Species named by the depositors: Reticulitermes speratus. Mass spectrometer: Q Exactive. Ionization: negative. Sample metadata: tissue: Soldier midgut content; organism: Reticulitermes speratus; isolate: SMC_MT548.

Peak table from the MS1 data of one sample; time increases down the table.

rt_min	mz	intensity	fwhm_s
56.30	539.7453	1.7e4	19
56.30	383.8561	1.5e4	22
56.33	295.0427	2.0e4	59
56.33	486.7864	1.6e4	60
56.33	544.7810	1.6e4	19
56.33	411.9514	1.4e4	23
56.37	728.6955	2.0e4	35
56.37	278.9865	1.5e4	17
56.37	270.8792	1.2e4	31
56.40	332.8824	2.4e4	85
56.40	621.7284	1.6e4	29
56.40	244.9846	1.3e4	35
56.44	262.8578	1.6e4	13
56.44	654.7186	1.4e4	18
56.48	290.8533	1.8e4	125
56.48	659.7139	1.7e4	14
56.48	588.0382	1.7e4	28
56.48	321.9638	1.3e4	33
56.51	344.9782	2.6e4	29
56.51	377.8438	1.4e4	43
56.51	326.0010	1.4e4	17
56.51	365.8837	1.3e4	31
56.54	484.7880	2.7e4	68
56.54	331.9781	2.7e4	103
56.54	311.9726	2.1e4	52
56.54	646.7127	1.9e4	47
56.54	539.7459	1.6e4	14
56.57	350.9099	2.8e4	33
56.57	537.7464	2.5e4	24
56.57	416.0251	2.1e4	52
56.57	274.8583	2.0e4	18
56.57	570.7121	1.7e4	16
56.57	391.8705	1.5e4	16
56.61	584.7433	2.3e4	20
56.61	358.8500	1.6e4	23
56.61	331.8845	1.3e4	22
56.61	381.8572	1.2e4	27
56.64	509.7953	1.9e4	25
56.67	446.9869	2.8e4	29
56.67	433.0769	2.6e4	187
